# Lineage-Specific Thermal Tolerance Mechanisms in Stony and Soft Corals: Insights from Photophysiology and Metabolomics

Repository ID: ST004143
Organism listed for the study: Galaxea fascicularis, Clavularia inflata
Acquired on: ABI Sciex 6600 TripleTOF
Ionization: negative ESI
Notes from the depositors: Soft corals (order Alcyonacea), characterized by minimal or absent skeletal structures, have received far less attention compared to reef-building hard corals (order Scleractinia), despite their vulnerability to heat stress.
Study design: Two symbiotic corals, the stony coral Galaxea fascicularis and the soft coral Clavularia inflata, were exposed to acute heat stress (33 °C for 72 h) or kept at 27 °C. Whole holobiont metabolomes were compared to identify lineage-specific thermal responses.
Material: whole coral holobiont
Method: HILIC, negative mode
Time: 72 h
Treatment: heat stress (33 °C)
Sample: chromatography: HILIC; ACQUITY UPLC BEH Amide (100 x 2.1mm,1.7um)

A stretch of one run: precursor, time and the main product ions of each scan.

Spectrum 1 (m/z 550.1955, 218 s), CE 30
175.0524 <999>

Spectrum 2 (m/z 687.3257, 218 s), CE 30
161.0409 <215>
271.1626 <558>
289.1719 <864>
397.1335 <506>
687.3213 <999>

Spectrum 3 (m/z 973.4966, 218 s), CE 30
856.4531 <999>
856.4925 <54>
900.4677 <110>
929.4134 <74>
929.4547 <149>
929.4868 <204>
955.4893 <151>
955.5218 <113>

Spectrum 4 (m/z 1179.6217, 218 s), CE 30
1100.9597 <40>
1119.6016 <999>

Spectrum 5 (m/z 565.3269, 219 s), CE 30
61.9884 <70>
152.9951 <153>
217.0003 <104>
437.2688 <999>

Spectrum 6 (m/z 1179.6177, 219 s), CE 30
817.3846 <54>
843.3840 <130>
1119.6012 <999>
1119.7034 <79>

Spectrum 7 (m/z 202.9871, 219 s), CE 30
59.0142 <999>

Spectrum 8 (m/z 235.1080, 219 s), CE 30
87.0556 <999>

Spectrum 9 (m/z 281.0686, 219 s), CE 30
58.0304 <155>
61.9887 <999>
118.9789 <166>
180.9413 <410>

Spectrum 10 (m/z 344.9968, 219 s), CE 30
59.0133 <389>
61.9906 <104>
157.0265 <55>
201.0220 <999>
201.0378 <250>
203.0138 <94>
203.0258 <721>

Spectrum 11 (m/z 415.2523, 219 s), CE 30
59.0119 <251>
130.0864 <373>
314.9813 <580>
341.2457 <151>
341.2566 <453>
371.2231 <315>
385.2408 <481>
415.2514 <999>

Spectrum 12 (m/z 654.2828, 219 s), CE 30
279.9972 <127>
538.2704 <141>
594.2646 <999>

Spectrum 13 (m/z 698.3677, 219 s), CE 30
187.0081 <999>

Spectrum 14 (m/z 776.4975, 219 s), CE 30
776.4718 <255>
776.5093 <999>

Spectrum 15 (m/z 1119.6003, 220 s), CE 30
152.0375 <204>
559.1727 <157>
776.5031 <277>
817.3847 <190>
1119.5966 <999>

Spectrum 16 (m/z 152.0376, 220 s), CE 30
79.9585 <999>
122.0393 <92>

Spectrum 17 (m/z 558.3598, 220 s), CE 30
244.1375 <357>
528.3112 <999>
528.3304 <210>
540.3225 <160>
558.3546 <703>

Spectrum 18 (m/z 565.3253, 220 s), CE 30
152.9948 <382>
437.2675 <999>

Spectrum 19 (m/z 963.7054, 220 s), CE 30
901.7757 <60>
963.6984 <999>

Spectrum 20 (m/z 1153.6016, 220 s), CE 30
1093.5601 <91>
1093.5876 <999>
1093.6392 <136>

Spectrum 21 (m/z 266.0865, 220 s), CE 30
96.9593 <999>

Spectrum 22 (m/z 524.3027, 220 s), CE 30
152.9968 <492>
437.2583 <999>
524.3074 <729>

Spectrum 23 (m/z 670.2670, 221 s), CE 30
250.9587 <77>
269.8621 <80>
270.9802 <64>
271.7969 <64>
272.2279 <48>
273.0586 <65>
273.9497 <32>
274.1704 <65>
274.2541 <65>
274.7505 <130>
295.9820 <202>
534.1649 <113>
626.2372 <98>
670.2647 <999>

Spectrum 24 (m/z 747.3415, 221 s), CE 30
289.1839 <162>
397.1462 <316>
415.1470 <938>
687.2947 <250>
687.3234 <999>

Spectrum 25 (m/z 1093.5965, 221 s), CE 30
541.1868 <443>
559.1895 <751>
817.4045 <999>
843.4020 <369>

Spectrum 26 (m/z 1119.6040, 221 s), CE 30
152.0393 <20>
301.2200 <28>
541.1714 <161>
559.1906 <57>
817.3809 <214>
835.3926 <31>
843.3853 <194>
1119.6029 <999>

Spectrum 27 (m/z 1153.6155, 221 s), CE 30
817.3923 <126>
835.3886 <96>
835.4341 <102>
1093.4972 <58>
1093.5864 <999>
1093.6293 <139>
1093.7177 <44>

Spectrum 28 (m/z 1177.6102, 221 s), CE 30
559.1641 <50>
861.4045 <307>
1093.5691 <87>
1117.5897 <999>

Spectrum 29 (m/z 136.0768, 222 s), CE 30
66.0137 <999>

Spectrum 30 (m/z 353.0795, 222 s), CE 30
61.9862 <86>
150.0507 <134>
274.9432 <999>

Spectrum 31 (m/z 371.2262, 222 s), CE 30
223.0260 <999>
248.9795 <264>

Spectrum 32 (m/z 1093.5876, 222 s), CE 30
541.1719 <209>
643.2752 <999>
817.3829 <386>
835.3801 <130>
1093.5953 <744>

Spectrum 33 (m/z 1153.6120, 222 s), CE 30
541.1539 <86>
559.1743 <87>
1093.5256 <204>
1093.5729 <489>
1093.6066 <999>

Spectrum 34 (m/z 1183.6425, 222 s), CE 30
541.1751 <154>
1123.6124 <999>
1123.6600 <888>
1123.6786 <555>
1123.7051 <333>

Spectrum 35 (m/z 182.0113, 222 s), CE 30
79.9555 <709>
80.9666 <603>
136.9841 <999>

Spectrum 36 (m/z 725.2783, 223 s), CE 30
337.0042 <85>
355.0381 <262>
415.0426 <94>
643.2792 <911>
643.3038 <999>
665.2430 <269>
725.2758 <312>

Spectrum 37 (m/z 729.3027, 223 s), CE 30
216.9972 <72>
625.2593 <614>
647.3046 <375>
647.3248 <999>
669.2686 <508>
669.2925 <381>

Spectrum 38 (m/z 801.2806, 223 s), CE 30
431.0243 <234>
681.2156 <368>
741.2527 <999>
741.2764 <231>

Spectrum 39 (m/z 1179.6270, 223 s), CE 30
835.4166 <50>
843.3975 <93>
1119.6055 <999>
1119.7336 <115>

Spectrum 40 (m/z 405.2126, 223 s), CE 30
164.0722 <999>
239.1391 <241>
239.1543 <241>
361.2137 <890>
361.2323 <296>

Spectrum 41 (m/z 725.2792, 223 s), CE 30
355.0290 <134>
609.2341 <117>
643.2903 <999>
665.2522 <490>
665.3173 <98>
725.2781 <294>

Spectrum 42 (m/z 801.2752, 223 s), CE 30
152.0357 <127>
431.0320 <401>
681.2438 <336>
741.2475 <999>

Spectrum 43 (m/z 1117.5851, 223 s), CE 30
861.4178 <999>
861.4583 <666>

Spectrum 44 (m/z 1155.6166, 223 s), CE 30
819.3564 <82>
1095.5999 <999>
1095.6337 <201>
1155.6056 <73>

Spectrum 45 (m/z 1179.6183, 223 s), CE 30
1119.6161 <999>

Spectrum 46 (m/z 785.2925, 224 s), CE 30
397.1352 <56>
663.1437 <144>
665.2365 <72>
665.2587 <325>
665.2757 <108>
725.2716 <999>
725.3198 <75>

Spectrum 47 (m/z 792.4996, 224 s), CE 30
241.0140 <7>
792.5010 <999>

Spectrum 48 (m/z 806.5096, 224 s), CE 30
141.0261 <76>
152.0437 <79>
241.0090 <149>
792.4966 <270>
806.5154 <999>

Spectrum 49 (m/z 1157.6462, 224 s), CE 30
1097.6104 <999>
1097.6400 <459>

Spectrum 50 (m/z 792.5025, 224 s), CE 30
792.3815 <15>
792.4962 <999>
792.5731 <10>

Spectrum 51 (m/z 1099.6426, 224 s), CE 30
541.1660 <87>
559.1785 <37>
577.1984 <19>
797.4081 <166>
815.4321 <56>
843.4141 <80>
861.4123 <58>
1099.6329 <999>

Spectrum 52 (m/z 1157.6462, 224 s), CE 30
1097.6119 <999>

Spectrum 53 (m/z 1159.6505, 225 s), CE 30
1099.6323 <999>

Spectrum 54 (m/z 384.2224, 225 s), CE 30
59.0133 <138>
115.0283 <579>
131.0816 <619>
173.1067 <947>
216.9892 <796>
254.2195 <861>
284.0178 <303>
342.2168 <999>

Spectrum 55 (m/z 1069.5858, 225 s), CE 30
643.2733 <387>
643.2839 <646>
813.4266 <290>
1069.6012 <999>

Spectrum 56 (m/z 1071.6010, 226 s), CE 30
541.1889 <164>
559.1618 <139>
795.3873 <165>
813.4205 <33>
1071.5974 <999>

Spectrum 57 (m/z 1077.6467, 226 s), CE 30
821.4348 <49>
1077.6538 <999>

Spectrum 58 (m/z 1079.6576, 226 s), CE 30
823.4329 <397>
1079.6499 <999>

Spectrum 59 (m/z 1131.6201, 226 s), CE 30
813.4166 <41>
817.3997 <69>
1071.6075 <999>

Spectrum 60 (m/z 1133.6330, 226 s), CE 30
1073.6187 <999>

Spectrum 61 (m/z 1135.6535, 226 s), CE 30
1075.6276 <999>

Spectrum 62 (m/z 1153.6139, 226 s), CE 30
817.3696 <56>
1093.5332 <97>
1093.5963 <999>

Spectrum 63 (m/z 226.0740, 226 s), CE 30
59.0136 <733>
79.9605 <237>
106.9836 <62>
152.0384 <999>

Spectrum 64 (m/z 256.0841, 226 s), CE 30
59.0119 <569>
80.9654 <684>
136.9930 <114>
182.0481 <999>

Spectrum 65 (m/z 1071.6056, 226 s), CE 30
559.1905 <157>
577.2007 <53>
795.4031 <62>
817.3816 <105>
835.4096 <149>
1071.6036 <999>

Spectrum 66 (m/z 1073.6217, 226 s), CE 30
541.1791 <52>
1071.5994 <73>
1073.6211 <999>

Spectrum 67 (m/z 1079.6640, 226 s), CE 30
541.1644 <161>
559.1833 <65>
797.4070 <39>
841.4212 <120>
1079.6547 <999>

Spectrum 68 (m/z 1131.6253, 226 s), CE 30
795.3904 <70>
1068.2002 <51>
1071.6082 <999>
1079.6903 <41>

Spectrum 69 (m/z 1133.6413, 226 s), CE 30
1073.5718 <206>
1073.6177 <999>
1073.7065 <50>

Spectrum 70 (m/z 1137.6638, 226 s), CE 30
797.4030 <64>
1077.6553 <999>

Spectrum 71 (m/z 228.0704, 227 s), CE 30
59.0159 <911>
60.9933 <571>
79.9584 <999>
81.9529 <304>
106.9801 <552>
151.0253 <146>
152.0356 <73>
154.0365 <613>

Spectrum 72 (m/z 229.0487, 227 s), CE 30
61.9895 <999>
79.9592 <55>
107.9831 <79>
186.0730 <83>

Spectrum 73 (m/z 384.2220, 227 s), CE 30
59.0145 <330>
131.0835 <129>
173.0092 <535>
173.1050 <223>
210.1169 <98>
217.0029 <999>
342.1894 <84>

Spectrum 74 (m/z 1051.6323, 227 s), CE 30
541.1805 <25>
559.1798 <30>
769.3751 <8>
795.3918 <74>
795.4326 <5>
797.4050 <54>
815.4186 <5>
823.4124 <16>
841.4453 <5>
1051.6379 <999>

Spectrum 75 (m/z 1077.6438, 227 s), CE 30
559.1964 <558>
797.4149 <999>
815.4255 <505>
821.3962 <169>
821.4224 <338>
823.4144 <677>
1051.6229 <382>
1051.6503 <382>

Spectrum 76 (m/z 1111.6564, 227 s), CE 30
1051.6439 <999>

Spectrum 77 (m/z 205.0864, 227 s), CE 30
59.0116 <999>

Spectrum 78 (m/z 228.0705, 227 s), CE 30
59.0154 <222>
60.9924 <198>
79.9566 <999>
81.9527 <84>
106.9808 <228>
151.0321 <42>
152.0330 <115>
154.0352 <387>
166.0564 <65>

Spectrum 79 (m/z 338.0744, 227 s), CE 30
136.9886 <135>
248.9749 <999>

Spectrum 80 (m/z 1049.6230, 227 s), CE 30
415.1416 <7>
541.1838 <8>
559.1953 <44>
795.3534 <19>
795.4146 <29>
795.4464 <10>
813.4217 <82>
1049.6208 <999>

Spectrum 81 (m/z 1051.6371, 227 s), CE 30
485.1370 <5>
541.1686 <9>
559.1951 <21>
769.4094 <13>
795.3864 <19>
795.4078 <10>
797.4203 <52>
813.4135 <18>
815.4373 <27>
1049.5942 <13>
1051.6393 <999>

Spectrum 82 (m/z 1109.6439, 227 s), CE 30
797.4206 <41>
1049.6271 <999>
1051.6344 <56>
1051.6707 <56>
1109.6523 <48>

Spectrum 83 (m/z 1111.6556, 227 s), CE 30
1051.6406 <999>

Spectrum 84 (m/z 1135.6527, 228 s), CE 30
819.3946 <107>
1051.6168 <157>
1051.6484 <290>
1075.5797 <73>
1075.6405 <999>
1075.7020 <110>

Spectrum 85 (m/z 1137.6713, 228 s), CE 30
1075.6555 <46>
1077.6487 <999>

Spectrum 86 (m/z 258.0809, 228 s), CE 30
59.0141 <975>
61.9891 <999>
61.9946 <166>
81.9535 <957>
82.9601 <867>
95.0367 <412>
138.9854 <499>
184.0441 <860>
184.0570 <574>

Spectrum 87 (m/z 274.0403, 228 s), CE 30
106.9802 <999>

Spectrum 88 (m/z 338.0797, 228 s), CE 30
59.0151 <227>
78.9841 <113>
80.9660 <380>
136.9894 <445>
141.0169 <50>
248.9801 <999>

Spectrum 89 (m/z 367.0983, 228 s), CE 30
59.0134 <999>

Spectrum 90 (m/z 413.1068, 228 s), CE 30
61.9907 <67>
138.0562 <603>
168.0653 <999>

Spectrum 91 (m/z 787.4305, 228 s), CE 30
470.2605 <999>
620.2479 <917>
